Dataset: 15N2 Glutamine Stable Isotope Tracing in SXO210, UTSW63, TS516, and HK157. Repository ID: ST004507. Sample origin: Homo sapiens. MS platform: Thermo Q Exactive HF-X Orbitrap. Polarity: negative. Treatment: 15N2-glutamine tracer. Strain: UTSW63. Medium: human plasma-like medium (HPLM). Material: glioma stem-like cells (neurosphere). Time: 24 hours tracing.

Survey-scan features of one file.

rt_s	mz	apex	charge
217	212.079	1.6e5	-
217	121.944	1.2e5	-
217	205.964	5.5e4	-
217	185.005	3.9e4	-
219	154.914	4.8e5	-
219	142.953	2.9e5	-
219	115.934	1.2e5	-
219	269.063	1.1e5	-
219	157.970	4.2e4	-
219	184.982	3.8e4	-
219	221.938	3.8e4	-
220	248.080	2.7e5	-
220	131.908	5.6e4	-
220	136.969	3.6e4	-
221	158.927	1.1e5	-
221	140.936	8.5e4	-
221	212.028	7.6e4	-
221	117.931	5.0e4	-
222	146.908	5.4e4	-
222	156.910	4.2e4	-
222	97.968	4.2e4	-
222	497.167	4.1e4	-
223	73.970	3.0e5	-
223	160.015	1.4e5	-
223	108.983	6.2e4	-
223	163.971	4.2e4	-
223	124.991	3.9e4	-
223	94.004	3.2e4	-
225	241.072	6.7e4	-
225	79.957	4.2e4	-
225	305.033	3.2e4	-
226	105.960	7.4e4	-
226	223.031	5.9e4	-
226	200.129	5.5e4	-
226	125.007	3.6e4	-
227	171.031	3.3e4	-
227	159.102	3.2e4	-
228	116.928	1.1e5	-
228	185.014	8.5e4	-
228	96.960	5.1e4	-
228	101.042	4.9e4	-
228	170.019	3.3e4	-
229	178.568	3.8e4	-
230	166.016	5.0e4	-
230	185.057	4.2e4	-
230	146.024	3.9e4	-
230	213.186	3.9e4	-
232	94.998	1.1e5	-
232	136.044	5.9e4	-
232	164.049	4.0e4	-
232	223.031	4.0e4	-
232	192.903	3.8e4	-
233	157.989	8.5e4	-
233	357.141	7.2e4	-
233	99.020	6.0e4	-
233	174.964	5.0e4	-
233	273.036	4.5e4	-
233	154.936	4.1e4	-
233	160.935	4.0e4	-
233	158.045	4.0e4	-
233	162.982	3.6e4	-
233	241.885	3.3e4	-
234	98.025	2.0e5	-
234	198.965	6.4e4	-
234	135.020	3.7e4	-
235	101.042	5.6e4	-
235	184.964	4.0e4	-
235	139.975	4.0e4	-
236	172.929	1.1e5	-
236	156.955	8.9e4	-
236	159.031	7.0e4	-
236	157.050	5.0e4	-
236	203.021	5.0e4	-
236	218.030	4.2e4	-
236	136.970	4.0e4	-
236	294.179	3.2e4	-
237	121.005	2.6e5	-
237	121.026	9.6e4	-
237	110.981	4.3e4	-
237	238.999	3.5e4	-
237	133.999	3.3e4	-
239	73.041	5.5e4	-
239	385.114	4.9e4	-
239	121.021	4.5e4	-
239	159.066	4.2e4	-
239	77.969	3.7e4	-
239	164.984	3.6e4	-
239	117.955	3.5e4	-
239	230.916	3.3e4	-
239	215.092	3.3e4	-
239	188.903	3.2e4	-
240	125.025	1.6e5	-
240	254.874	5.5e4	-
241	203.032	1.2e5	-
241	212.080	9.8e4	-
241	125.002	8.5e4	-
241	212.027	7.7e4	-
241	161.022	4.2e4	-
241	95.986	3.4e4	-
242	163.061	9.5e4	-
242	192.066	8.1e4	-
242	296.006	7.7e4	-
242	117.055	6.7e4	-
242	198.965	5.9e4	-
242	278.845	4.8e4	-
242	219.006	4.6e4	-
242	178.963	4.5e4	-
242	116.962	3.9e4	-
242	135.045	3.7e4	-
243	93.034	1.1e5	-
243	127.999	9.3e4	-
243	94.998	8.4e4	-
243	140.986	5.8e4	-
243	94.984	4.6e4	-
244	194.940	8.3e4	-
244	180.926	4.7e4	-
244	220.936	4.3e4	-
244	207.945	4.0e4	-
244	185.082	3.7e4	-
244	302.928	3.6e4	-
246	190.895	4.8e4	-
246	206.010	3.2e4	-
247	258.921	8.6e4	-
247	198.965	5.4e4	-
247	270.880	4.0e4	-
247	115.003	3.6e4	-
248	105.017	6.5e4	-
248	185.014	4.3e4	-
248	214.028	3.5e4	-
249	138.987	2.3e5	-
249	160.969	4.6e4	-
249	183.004	3.3e4	-
250	121.031	3.5e5	-
250	174.964	3.9e4	-
250	225.007	3.4e4	-
252	166.016	4.5e4	-
252	185.014	4.1e4	-
253	76.970	5.9e5	-
253	230.032	3.6e4	-
254	168.993	4.5e4	-
254	178.963	3.3e4	-
255	169.029	1.1e5	-
255	190.054	1.0e5	-
255	385.111	5.3e4	-
255	71.014	3.3e4	-
255	843.442	3.3e4	-
256	101.079	5.4e4	-
256	122.967	4.5e4	-
256	720.897	3.2e4	-
257	135.945	5.9e5	1
257	173.515	4.0e4	-
259	94.964	8.0e4	-
259	238.900	5.3e4	-
259	384.985	4.3e4	-
259	146.024	3.5e4	-
260	198.965	8.0e4	-
260	140.986	6.0e4	-
260	212.027	5.6e4	-
260	141.020	4.0e4	-
261	196.900	7.7e4	-
261	146.046	3.8e4	-
261	239.893	3.4e4	-
262	133.991	1.4e5	-
262	94.982	3.6e4	-
262	80.965	3.4e4	-
263	168.985	7.3e4	-
263	99.045	3.9e4	-
265	158.082	4.0e4	-
265	224.013	3.7e4	-
265	303.027	3.4e4	-
265	206.046	3.3e4	-
266	482.254	3.8e4	-
266	142.996	3.2e4	-
267	134.047	3.3e5	-
267	367.033	3.8e4	-
267	266.089	3.6e4	-
267	114.010	3.3e4	-
268	168.986	8.3e4	-
268	262.872	5.4e4	-
268	326.110	4.3e4	-
268	109.040	4.0e4	-
269	223.919	4.8e4	-
269	483.262	4.2e4	-
269	79.957	3.4e4	-
270	152.017	6.5e4	-
270	230.913	4.0e4	-
270	822.437	3.6e4	-
272	270.935	9.6e4	-
272	184.983	3.4e4	-
273	231.005	1.2e5	-
273	203.986	6.3e4	-
273	289.948	3.6e4	-
274	146.028	4.7e5	-
274	228.031	8.3e4	-
274	168.010	7.0e4	-
274	212.027	5.1e4	-
274	134.996	3.5e4	-
275	208.095	7.2e4	-
276	144.975	4.0e4	-
276	308.890	3.7e4	-
277	214.939	1.2e5	-
277	212.075	7.2e4	-
277	101.080	4.8e4	-
277	158.126	3.4e4	-
279	220.101	6.1e5	-
279	85.029	3.7e5	-
279	162.960	8.8e4	-
280	125.025	8.8e4	-
280	188.939	7.1e4	-
280	305.864	3.8e4	-
281	169.031	1.0e5	-
281	101.058	5.1e4	-
281	168.993	4.6e4	-
281	220.990	4.2e4	-
281	294.877	4.1e4	-
281	212.874	4.0e4	-
282	212.016	6.9e4	-
283	137.035	1.8e5	-
283	148.061	1.1e5	-
283	208.065	9.4e4	-
283	140.985	7.8e4	-
283	224.858	6.2e4	-
283	384.830	5.4e4	-
283	79.957	3.6e4	-
284	278.059	8.6e4	-
284	321.052	5.9e4	-
284	320.057	3.8e4	-
284	385.115	3.7e4	-
284	382.031	3.5e4	-
286	305.078	1.4e5	-
286	302.104	9.2e4	-
286	260.093	7.7e4	-
286	294.033	4.9e4	-
286	318.078	3.8e4	-
286	225.007	3.3e4	-
287	72.993	5.9e5	-
287	140.986	1.0e5	-
287	384.986	4.2e4	-
287	79.957	4.0e4	-
288	168.993	5.1e4	-
289	94.998	6.3e4	-
290	306.057	5.6e4	-
291	243.062	5.8e5	1
291	112.040	2.2e5	-
291	279.038	1.0e5	-
291	149.994	8.2e4	-
291	164.978	5.7e4	-
291	110.024	5.6e4	-
291	116.959	5.6e4	-
291	310.877	5.0e4	-
291	325.065	4.2e4	-
293	139.051	6.7e4	-
293	224.028	5.0e4	-
293	281.036	3.7e4	-
296	326.851	4.6e4	-
296	238.916	3.5e4	-
297	204.913	2.9e5	-
297	135.031	2.7e5	-
297	110.975	2.3e5	-
297	244.905	1.1e5	-
297	100.022	1.0e5	-
297	215.032	8.5e4	-
297	82.954	8.0e4	-
297	144.012	6.3e4	-
299	270.101	3.5e5	-
299	260.879	1.0e5	-
299	187.097	4.5e4	-
300	180.952	1.1e5	-
300	289.890	3.3e4	-
301	230.045	7.5e4	-
301	100.985	6.3e4	-
301	168.949	6.1e4	-
301	212.080	6.0e4	-
301	211.965	5.2e4	-
301	385.112	4.0e4	-
301	101.042	3.7e4	-
302	224.859	4.5e4	-
302	113.061	4.0e4	-
303	124.974	6.8e4	-
303	202.037	5.6e4	-
303	83.025	4.4e4	-
303	132.946	4.2e4	-
303	384.834	3.6e4	-
303	144.066	3.3e4	-
304	230.051	2.6e5	-
304	73.018	4.9e4	-
304	168.050	4.8e4	-
304	222.885	4.0e4	-
306	326.908	8.1e4	-
306	292.917	5.4e4	-
306	271.105	4.8e4	-
306	168.993	3.5e4	-
307	238.910	6.7e4	-
307	155.947	3.8e4	-
307	158.911	3.2e4	-
308	220.887	2.5e5	-
308	248.057	9.0e4	-
308	358.856	4.6e4	-
308	408.854	4.6e4	-
308	254.884	3.8e4	-
308	330.901	3.5e4	-
309	115.040	3.0e5	-
309	178.934	6.6e4	-
309	278.903	4.8e4	-
309	276.853	4.8e4	-
309	144.975	3.7e4	-
309	156.965	3.4e4	-
309	280.957	3.3e4	-
309	368.912	3.2e4	-
310	286.916	2.3e5	-
310	318.864	7.5e4	-
310	156.993	7.2e4	-
310	185.014	3.2e4	-
311	204.970	2.5e5	-
311	158.970	6.9e4	-
311	424.828	3.5e4	-
313	72.993	5.8e5	-
313	236.918	1.7e5	-
314	128.010	4.4e5	-
314	222.936	5.2e4	-
315	270.942	9.4e4	-
315	112.040	7.7e4	-
315	304.888	3.7e4	-
315	228.983	3.5e4	-
316	172.098	8.4e4	-
316	232.979	7.7e4	-
316	236.861	6.3e4	-
316	169.011	5.8e4	-
316	179.014	3.5e4	-
317	342.882	9.3e4	-
317	114.980	4.7e4	-
317	190.993	4.3e4	-
318	229.113	3.4e4	-
318	166.015	3.2e4	-
321	119.059	3.9e4	-
322	124.974	5.3e4	-
322	101.042	3.5e4	-
322	116.080	3.3e4	-
323	424.885	5.3e4	-
324	368.919	1.1e5	-
324	392.880	3.8e4	-
326	220.944	3.8e5	-
326	181.015	1.5e5	-
326	254.961	1.4e5	-
326	163.072	7.9e4	-
326	118.969	7.4e4	-
326	156.955	4.2e4	-
327	302.890	1.9e5	-
327	302.947	1.9e5	-
327	176.983	1.8e5	-
327	223.093	4.8e4	-
327	310.934	3.8e4	-
328	181.009	3.2e5	-
328	116.972	2.2e5	-
328	122.022	8.2e4	-
328	212.015	4.7e4	-
328	157.027	4.1e4	-
329	119.011	3.5e4	-
330	125.001	9.7e4	-
330	147.045	9.4e4	-
330	132.012	9.3e4	-
330	156.993	8.6e4	-
330	196.983	8.4e4	-
330	352.945	5.4e4	-
330	216.990	4.8e4	-
330	214.015	4.0e4	-
331	178.050	1.5e5	-
331	222.030	1.0e5	-
331	173.081	5.8e4	-
331	351.132	4.6e4	-
331	276.942	4.4e4	-
333	246.074	4.1e5	1
333	249.049	2.6e5	-
333	384.893	1.4e5	-
333	262.048	1.1e5	-
333	204.064	8.5e4	-
333	265.023	5.7e4	-
333	224.858	5.7e4	-
333	440.859	5.1e4	-
333	352.938	4.5e4	-
334	400.867	7.1e4	-
334	482.870	5.0e4	-
335	203.023	7.5e4	-
335	119.010	4.9e4	-
335	374.919	3.9e4	-
336	141.012	8.4e4	-
336	185.118	4.9e4	-
336	454.111	4.6e4	-
336	212.079	4.5e4	-
336	408.911	4.1e4	-
336	162.982	3.4e4	-
338	267.073	9.2e4	-
338	149.994	6.1e4	-
338	294.960	3.5e4	-
340	212.090	4.4e5	-
340	215.065	1.8e5	-
340	228.064	1.1e5	-
340	170.079	6.9e4	-
340	168.949	5.7e4	-
340	450.922	5.6e4	-
